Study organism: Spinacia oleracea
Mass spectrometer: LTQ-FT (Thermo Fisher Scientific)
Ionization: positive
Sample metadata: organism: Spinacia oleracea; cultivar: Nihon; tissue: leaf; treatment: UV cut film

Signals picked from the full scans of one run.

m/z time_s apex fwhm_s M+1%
309.998 1446 1.0e4 33 -
873.412 1450 2.7e4 8 51
622.215 1450 2.7e4 10 23
691.054 1450 2.1e4 51 -
249.206 1450 9.5e3 26 -
282.417 1452 3.1e4 8 -
424.116 1452 2.2e4 8 -
1083.359 1452 2.1e4 8 -
423.623 1452 1.9e4 8 -
874.242 1452 1.8e4 10 -
282.414 1452 1.6e4 8 -
1234.031 1452 1.1e4 14 81
282.410 1452 9.3e3 8 -
695.294 1452 8.7e3 10 -
869.213 1452 8.3e3 12 -
544.233 1454 2.2e4 8 -
614.273 1456 2.2e4 51 -
469.354 1456 1.1e4 12 -
811.920 1458 3.1e4 94 -
691.080 1460 1.9e4 11 -
614.294 1460 1.8e4 11 -
552.865 1460 1.4e4 13 -
394.909 1460 1.2e4 11 -
425.283 1460 1.1e4 13 -
921.426 1460 1.0e4 15 -
460.725 1460 9.3e3 13 -
502.596 1462 1.2e4 19 -
551.854 1462 8.9e3 39 -
677.283 1464 2.0e4 7 44
788.278 1464 1.4e4 11 33
394.900 1464 1.2e4 40 -
368.573 1464 9.8e3 27 -
1323.589 1464 9.1e3 11 -
691.058 1465 2.4e4 40 -
614.283 1465 2.1e4 29 -
789.781 1465 1.8e4 71 -
980.451 1465 1.8e4 15 -
425.276 1465 1.4e4 21 -
1105.676 1465 1.3e4 55 -
921.408 1465 1.2e4 26 -
691.068 1467 2.0e4 20 -
309.998 1467 1.3e4 17 -
460.719 1467 1.1e4 27 -
1035.358 1469 2.4e4 7 -
597.204 1469 1.7e4 7 -
587.125 1469 1.5e4 9 -
339.071 1469 1.5e4 9 -
698.261 1469 8.5e3 7 -
1025.279 1471 2.5e4 9 48
1042.307 1471 1.4e4 9 66
1363.345 1471 1.3e4 7 -
349.150 1471 1.2e4 9 -
1380.371 1471 1.2e4 7 -
381.036 1471 9.1e3 10 -
552.846 1473 1.6e4 10 -
309.998 1473 1.1e4 12 -
425.270 1475 1.1e4 14 -
460.707 1475 1.0e4 18 -
1318.017 1475 1.0e4 18 -
765.989 1475 8.7e3 18 47
308.001 1477 1.1e4 18 -
1069.119 1477 8.4e3 14 -
1161.237 1479 2.0e4 11 63
789.787 1479 1.7e4 9 -
502.601 1479 1.3e4 35 -
731.055 1479 1.2e4 16 -
715.092 1479 1.2e4 14 -
631.146 1479 1.1e4 9 -
719.105 1479 9.3e3 16 -
688.182 1481 2.0e4 18 30
1285.411 1481 1.6e4 14 -
394.881 1481 1.4e4 26 -
1317.515 1481 9.7e3 14 73
356.098 1481 8.5e3 16 -
691.038 1483 2.4e4 24 -
1148.483 1483 1.5e4 22 120
766.325 1483 1.2e4 22 -
817.221 1483 8.8e3 8 -
368.556 1483 8.6e3 28 -
614.268 1485 1.9e4 11 -
597.240 1487 2.2e4 9 -
691.024 1487 2.0e4 14 -
552.829 1487 1.7e4 21 -
308.001 1487 1.3e4 10 -
653.302 1487 1.2e4 32 118
381.036 1487 1.1e4 27 -
394.886 1489 1.3e4 20 -
1124.685 1489 1.1e4 18 50
460.698 1489 1.1e4 18 -
1120.732 1489 9.1e3 10 -
755.334 1491 1.8e4 9 -
551.353 1491 1.0e4 31 66
394.873 1491 8.9e3 10 -
610.213 1491 8.4e3 16 -
502.564 1491 8.2e3 12 -
541.282 1492 1.7e4 45 -
614.241 1492 1.6e4 12 -
552.819 1492 1.4e4 9 -
789.728 1492 1.4e4 17 -
309.998 1492 1.0e4 13 -
1149.499 1492 9.4e3 12 56
509.130 1494 3.1e4 7 -
236.184 1494 2.2e4 26 -
1123.682 1494 2.1e4 20 -
781.438 1494 1.7e4 7 -
308.001 1494 1.2e4 13 -
825.392 1494 1.1e4 12 -
469.354 1494 1.0e4 9 -
1139.656 1494 8.8e3 14 98
913.481 1496 2.5e4 8 -
455.353 1496 2.1e4 9 -
261.552 1496 8.9e3 16 -
552.838 1497 2.0e4 25 -
789.758 1497 1.6e4 16 -
1382.032 1497 1.4e4 26 -
368.561 1497 8.5e3 7 -
540.948 1499 3.1e4 21 -
502.595 1499 2.3e4 13 -
460.714 1499 2.3e4 13 -
1382.080 1499 2.2e4 21 -
1105.678 1499 2.1e4 15 -
1071.964 1499 1.9e4 11 -
345.536 1499 9.4e3 10 -
236.184 1501 2.5e4 33 -
394.898 1501 2.4e4 10 -
174.707 1501 2.3e4 7 -
425.274 1501 2.1e4 15 -
368.572 1501 1.7e4 11 -
1062.240 1501 1.6e4 15 -
539.604 1501 1.0e4 16 -
130.778 1501 9.4e3 10 -
269.799 1501 9.2e3 13 -
502.607 1502 2.3e4 15 -
394.908 1502 2.2e4 24 -
345.542 1502 1.2e4 8 -
523.135 1502 1.2e4 8 -
460.733 1502 9.2e3 12 -
325.216 1502 8.7e3 15 -
348.411 1502 8.2e3 10 -
347.077 1504 2.8e4 8 -
639.251 1504 2.4e4 11 -
348.415 1504 2.0e4 10 -
309.998 1504 1.9e4 11 -
425.285 1504 1.8e4 20 -
130.779 1504 1.7e4 8 -
789.795 1506 3.2e4 16 -
614.302 1506 3.2e4 10 -
552.873 1506 2.5e4 10 -
502.614 1506 1.9e4 10 -
261.560 1506 1.8e4 10 -
691.101 1506 1.5e4 13 -
394.912 1506 1.5e4 13 -
394.918 1506 1.4e4 10 -
460.737 1506 1.4e4 10 -
425.296 1506 1.2e4 7 -
368.590 1506 1.1e4 10 -
368.582 1506 8.8e3 15 -
359.754 1506 8.7e3 18 -
262.056 1507 2.8e4 11 -
425.280 1507 2.5e4 15 -
394.904 1507 2.5e4 13 -
460.721 1507 2.2e4 13 -
368.577 1507 1.8e4 13 -
1071.468 1507 1.7e4 20 80
1063.244 1507 1.4e4 13 -
1097.707 1509 8.7e3 10 -
588.260 1511 1.8e4 8 -
394.888 1511 1.2e4 18 -
567.135 1511 9.5e3 7 -
502.582 1511 9.1e3 15 -
381.036 1512 9.6e3 13 -
677.282 1512 8.9e3 8 -
692.367 1514 2.1e4 6 -
249.206 1514 1.0e4 34 -
587.177 1515 1.0e4 6 -
266.233 1517 8.7e3 16 -
1382.111 1518 1.1e4 6 -
1139.657 1520 1.6e4 39 -
1105.546 1520 1.2e4 6 -
649.235 1520 1.0e4 7 -
677.284 1522 9.7e3 10 -
309.998 1523 1.0e4 21 -
502.586 1523 9.9e3 16 -
552.840 1525 1.1e4 15 -
614.289 1527 2.0e4 10 -
502.603 1527 1.2e4 7 -
451.164 1529 2.7e4 8 -
691.077 1529 1.5e4 12 -
552.864 1529 1.3e4 10 -
614.246 1530 1.2e4 10 -
614.263 1530 1.0e4 12 -
692.366 1530 1.0e4 10 -
691.032 1530 1.0e4 15 -
541.282 1532 1.3e4 8 63
502.590 1532 1.1e4 21 -
772.361 1532 1.0e4 6 -
394.888 1532 8.1e3 20 -
695.294 1533 1.9e4 12 50
339.649 1533 9.9e3 6 -
616.291 1533 8.9e3 20 -
